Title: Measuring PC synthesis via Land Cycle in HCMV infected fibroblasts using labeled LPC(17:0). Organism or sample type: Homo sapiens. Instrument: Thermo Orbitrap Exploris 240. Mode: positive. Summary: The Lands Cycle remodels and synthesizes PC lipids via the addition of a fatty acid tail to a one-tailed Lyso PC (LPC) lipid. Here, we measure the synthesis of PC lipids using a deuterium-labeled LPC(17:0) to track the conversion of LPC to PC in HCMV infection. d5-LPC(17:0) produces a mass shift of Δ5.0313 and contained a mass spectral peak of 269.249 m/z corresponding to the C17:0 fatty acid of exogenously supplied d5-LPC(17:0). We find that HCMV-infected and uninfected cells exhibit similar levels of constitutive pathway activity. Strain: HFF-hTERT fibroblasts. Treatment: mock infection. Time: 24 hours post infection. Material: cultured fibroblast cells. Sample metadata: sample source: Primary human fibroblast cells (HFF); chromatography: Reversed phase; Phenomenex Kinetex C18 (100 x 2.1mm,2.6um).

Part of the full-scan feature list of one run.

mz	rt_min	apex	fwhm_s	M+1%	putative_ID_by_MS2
794.6046	7.70	4.5e6	13	52	PC O-38:5, C46H84NO7P [M+H]+
815.6310	7.70	2.5e6	12	53
638.6553	7.70	2.2e6	4	47
769.5923	7.70	1.1e6	21	-
740.5577	7.70	1.0e6	6	46
624.6397	7.70	8.7e5	4	-
876.5685	7.70	7.0e5	14	67
614.5349	7.71	1.4e7	6	39	C36H68O6 [M+NH4]+
698.6286	7.71	9.2e6	6	45
726.5426	7.71	2.8e6	6	46
610.1837	7.71	2.5e6	4	38
684.6129	7.71	1.6e6	6	60
641.5457	7.71	6.5e5	4	-
1134.7861	7.73	4.9e6	5	69
1156.7682	7.73	3.8e6	4	72
619.4902	7.73	2.9e6	6	37
453.3937	7.73	2.5e6	6	35
635.4642	7.73	8.9e5	4	48
702.5425	7.74	6.7e6	5	35	C39H76NO7P [M+H]+
764.5580	7.74	2.6e6	6	55	C44H79NO7P+
747.6368	7.74	2.6e6	8	41	C42H87N2O6P [M+H]+
724.5247	7.74	1.7e6	5	46
803.6309	7.75	1.9e7	11	47
798.5997	7.75	1.5e7	14	48
732.5897	7.75	2.4e6	13	43
864.5681	7.77	1.6e6	9	-
809.6515	7.77	9.0e5	9	-
704.5587	7.77	7.4e5	6	58
766.5737	7.78	1.4e6	6	-
1194.8160	7.78	1.3e6	4	60
812.5550	7.78	8.6e5	8	-
881.5589	7.78	7.4e5	8	51
758.6049	7.78	6.6e5	35	73
778.6251	7.79	5.5e6	11	-
718.5738	7.79	4.8e6	12	39
836.6151	7.79	3.5e6	11	42
759.6363	7.79	2.1e6	9	45	C43H88N2O6P+
720.5529	7.79	1.8e6	5	-
774.5995	7.81	2.0e8	10	49
779.6306	7.81	1.5e8	11	48
796.5816	7.81	1.1e7	13	49
554.5503	7.81	4.4e6	4	23
824.6155	7.81	1.4e6	18	-
776.5576	7.82	2.6e6	6	49	C45H79NO7P+
869.5998	7.82	1.0e6	9	52
798.5398	7.82	8.5e5	5	-
865.5720	7.82	8.2e5	6	-
750.5407	7.82	8.0e5	7	-
797.0825	7.82	6.5e5	6	-
728.5583	7.83	2.7e6	6	40
799.0966	7.83	7.4e5	9	72
799.5439	7.83	7.4e5	4	-
586.5037	7.85	3.9e7	6	38
670.5975	7.85	2.3e7	6	39
425.3624	7.85	1.2e7	6	31	C26H49O4+
397.3312	7.85	1.2e7	5	24
591.4590	7.85	1.0e7	6	35
656.5818	7.85	3.7e6	6	46
628.5505	7.85	3.2e6	6	35
607.4330	7.85	1.8e6	6	40
613.5143	7.85	1.0e6	6	46
1159.9284	7.85	1.0e6	4	90
668.5816	7.85	8.7e5	6	41
600.5194	7.85	6.0e5	10	32
369.2998	7.86	2.4e6	6	23
720.5899	7.87	2.6e6	16	56
1339.8819	7.87	6.2e5	4	63
770.5685	7.89	1.1e7	5	47	C43H81NO8P+
752.5579	7.89	6.2e6	6	50
548.5399	7.89	2.5e6	3	40	Cer 36:1;O2, C36H71NO3 [M+H-H2O]+
782.6049	7.89	1.3e6	14	59
1122.7861	7.89	9.4e5	4	40
566.5502	7.89	8.4e5	3	46
1361.8646	7.89	6.9e5	4	-
588.5322	7.89	6.5e5	3	-
814.5315	7.89	6.0e5	7	47
746.5688	7.90	2.3e7	6	42	C41H81NO8P+
744.5895	7.90	5.1e6	14	41
792.5504	7.90	2.5e6	5	51
768.5504	7.91	6.1e6	6	41
829.6467	7.91	1.3e6	15	68
605.5499	7.91	8.1e5	5	52
813.6186	7.93	5.5e6	20	30
785.6517	7.93	4.3e6	11	50	C45H90N2O6P+
662.6077	7.93	1.8e6	5	39	C42H80NO4+
972.7331	7.93	1.5e6	4	62	Hex2Cer 42:2;O2, C54H101NO13 [M+H]+
790.5320	7.93	1.3e6	6	41
994.7150	7.93	1.1e6	4	56
807.6339	7.93	6.1e5	10	41
716.5581	7.95	1.3e6	6	47	C40H79NO7P+
778.5736	7.95	1.2e6	6	-	C45H81NO7P+
818.5656	7.95	6.4e5	6	52
800.6154	7.97	9.0e6	13	-	C45H86NO8P [M+H]+
762.6001	7.98	2.4e7	11	48	C42H84NO8P [M+H]+
767.6312	7.98	1.4e7	12	48
812.6154	7.98	1.1e7	21	-	PC 38:3, C46H86NO8P [M+H]+
746.6053	7.98	8.4e6	13	48
805.6469	7.98	5.7e6	12	48
817.6467	7.98	1.9e6	14	-
770.6050	8.01	2.0e6	16	55
761.6523	8.01	9.2e5	9	-	C43H90N2O6P+
811.6675	8.02	9.2e6	10	55	SM 42:3;O2, C47H91N2O6P [M+H]+
784.5831	8.02	3.1e6	9	-
796.6204	8.02	2.2e6	19	54
839.6339	8.02	1.3e6	15	34
818.6497	8.02	1.0e6	15	36
806.5658	8.02	7.8e5	5	57
794.5661	8.02	7.4e5	10	-
568.5661	8.05	1.1e6	4	33	Cer 36:0;O2, C36H73NO3 [M+H]+
833.6495	8.05	1.0e6	13	67	C47H91N2NaO6P+
788.6151	8.07	8.5e7	12	49	C44H87NO8P+
793.6465	8.07	1.0e7	12	-
838.6308	8.07	2.2e6	14	-
754.5737	8.07	1.4e6	11	-	C43H81NO7P+
878.5842	8.07	8.3e5	12	47
684.2023	8.09	2.5e6	5	55
563.4279	8.09	6.0e5	846	-
1136.8018	8.10	3.6e6	4	77
1158.7837	8.10	2.6e6	4	68
773.6520	8.10	1.0e6	10	41	C44H90N2O6P+
794.6498	8.11	5.0e6	13	29
772.6208	8.11	2.5e6	14	52	C44H87NO7P+
799.6675	8.13	2.9e6	11	-	C46H92N2O6P+
734.6055	8.14	1.7e6	17	49	C41H84NO7P [M+H]+
663.4531	8.17	5.8e7	5	46
764.5731	8.17	2.9e7	5	52
680.4795	8.17	1.3e7	5	46
750.5575	8.17	8.2e6	5	54
685.4347	8.17	4.9e6	4	43
722.5265	8.17	3.5e6	5	49
1342.9267	8.17	1.6e6	3	94
800.6710	8.17	1.5e6	12	-
707.4904	8.17	1.4e6	5	53
736.5421	8.17	1.3e6	5	52
660.5922	8.17	1.1e6	5	45
762.5579	8.17	9.6e5	5	66
607.3907	8.17	8.9e5	5	45
701.4087	8.17	8.0e5	5	44
755.5768	8.17	7.1e5	11	-
593.5975	8.17	6.1e5	4	54
784.6654	8.18	1.3e6	4	51
730.5740	8.18	1.3e6	6	50	C41H81NO7P+
807.6502	8.18	6.7e5	5	37
565.5663	8.19	1.4e7	4	38	C36H73N2O2+
814.6311	8.19	9.3e6	15	51	C46H88NO8P [M+H]+
666.6866	8.19	2.9e6	4	45
826.6312	8.19	1.7e6	14	55	C47H88NO8P [M+H]+
831.6623	8.19	1.4e6	15	-
652.6709	8.19	1.1e6	4	34
819.6626	8.21	1.0e6	15	-
624.2358	8.22	6.0e5	4	43
832.6631	8.23	3.3e6	4	47
810.6807	8.23	2.7e6	4	57
798.5998	8.25	2.3e6	6	-
820.5816	8.25	7.0e5	6	66	C45H84NNaO8P+
776.6168	8.28	2.3e6	14	57	PC 35:0, C43H86NO8P [M+H]+
781.6483	8.28	1.1e6	12	49
598.5404	8.29	7.5e5	7	34
603.4957	8.29	6.2e5	7	39
760.6207	8.32	1.4e6	15	42	C43H87NO7P+
974.7489	8.32	1.1e6	4	71	Hex2Cer 42:1;O2, C54H103NO13 [M+H]+
996.7308	8.32	7.1e5	4	60
787.6679	8.33	6.4e6	10	46
802.6311	8.33	5.2e6	11	54	C45H88NO8P [M+H]+
807.6625	8.33	3.5e6	11	59
786.6808	8.33	6.3e5	4	-
614.5349	8.36	2.8e7	5	39
698.6286	8.36	1.9e7	5	48
619.4903	8.36	8.6e6	5	39
425.3625	8.36	8.0e6	5	27
397.3312	8.36	3.9e6	6	25
656.5819	8.36	2.9e6	5	42
635.4644	8.36	1.2e6	5	42
696.6130	8.36	7.5e5	5	46
641.5458	8.36	6.7e5	4	-	C40H74NaO4+
813.6833	8.37	3.1e7	11	53	C47H93N2O6P [M+H]+
453.3937	8.37	6.5e6	5	29	C28H53O4+
684.6130	8.37	3.9e6	6	45
840.6465	8.37	1.3e6	15	-
636.5921	8.37	6.8e5	5	43	C40H78NO4+
812.6965	8.38	6.3e5	5	-
642.5664	8.40	8.4e6	6	39	C38H76NO6+
726.6600	8.40	5.0e6	5	46	C44H88NO6+
835.6652	8.40	3.8e6	12	56	C47H93N2NaO6P+
647.5217	8.40	1.9e6	6	49
820.6631	8.40	1.3e6	4	57
798.6808	8.40	1.2e6	4	53
481.4250	8.40	9.9e5	6	32	C30H57O4+
712.6443	8.40	8.3e5	6	56
586.5403	8.41	1.9e6	4	44
841.6497	8.41	6.9e5	16	-
591.4957	8.42	2.2e6	5	40
551.5033	8.42	2.0e6	6	40
670.6340	8.42	1.1e6	5	50
602.5870	8.44	7.3e5	7	37	Cer 40:2;O2, C40H77NO3 [M+H-H2O]+
846.6783	8.45	7.7e5	5	53
824.6964	8.45	7.7e5	4	50
828.6471	8.47	6.7e5	14	-
748.6212	8.47	6.3e5	16	-
662.6079	8.48	3.2e6	5	48	C42H80NO4+
